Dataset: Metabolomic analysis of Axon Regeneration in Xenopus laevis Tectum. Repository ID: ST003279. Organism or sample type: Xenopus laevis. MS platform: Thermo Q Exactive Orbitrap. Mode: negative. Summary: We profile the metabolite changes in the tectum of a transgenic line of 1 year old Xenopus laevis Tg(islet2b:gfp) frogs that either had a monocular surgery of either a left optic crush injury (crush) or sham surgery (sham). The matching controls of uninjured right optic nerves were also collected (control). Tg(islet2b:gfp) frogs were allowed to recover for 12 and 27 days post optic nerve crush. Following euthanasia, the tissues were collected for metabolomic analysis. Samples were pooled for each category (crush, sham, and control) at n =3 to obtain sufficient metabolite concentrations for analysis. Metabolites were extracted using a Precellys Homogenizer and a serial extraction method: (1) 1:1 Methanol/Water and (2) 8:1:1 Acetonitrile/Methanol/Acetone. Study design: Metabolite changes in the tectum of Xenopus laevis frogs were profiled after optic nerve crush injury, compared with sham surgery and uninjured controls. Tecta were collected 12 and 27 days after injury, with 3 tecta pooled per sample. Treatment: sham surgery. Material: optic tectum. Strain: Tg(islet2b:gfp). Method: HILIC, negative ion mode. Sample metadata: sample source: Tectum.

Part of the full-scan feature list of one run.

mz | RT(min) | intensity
160.841 | 1.25 | 3.8e5
139.001 | 1.25 | 2.8e5
164.004 | 1.25 | 2.0e5
156.056 | 1.25 | 1.9e5
113.988 | 1.25 | 1.8e5
164.835 | 1.25 | 1.5e5
197.803 | 1.25 | 1.4e5
200.092 | 1.25 | 9.5e4
253.827 | 1.25 | 8.4e4
152.886 | 1.25 | 7.2e4
172.096 | 1.25 | 7.2e4
268.182 | 1.25 | 7.1e4
261.813 | 1.25 | 5.7e4
181.837 | 1.25 | 5.5e4
118.992 | 1.25 | 5.3e4
262.938 | 1.25 | 5.3e4
234.077 | 1.25 | 5.2e4
123.055 | 1.25 | 5.0e4
260.141 | 1.25 | 4.6e4
161.119 | 1.25 | 4.4e4
464.075 | 1.25 | 3.8e4
87.730 | 1.25 | 3.7e4
827.646 | 1.25 | 3.6e4
186.864 | 1.25 | 3.3e4
205.109 | 1.25 | 3.3e4
206.113 | 1.27 | 4.6e5
161.913 | 1.27 | 4.0e5
173.118 | 1.27 | 3.7e5
259.817 | 1.27 | 3.6e5
224.827 | 1.27 | 2.3e5
222.830 | 1.27 | 2.3e5
235.084 | 1.27 | 2.3e5
194.855 | 1.27 | 1.8e5
359.110 | 1.27 | 1.8e5
243.899 | 1.27 | 1.6e5
340.119 | 1.27 | 1.1e5
888.625 | 1.27 | 9.9e4
115.003 | 1.27 | 9.8e4
196.852 | 1.27 | 8.4e4
172.842 | 1.27 | 8.1e4
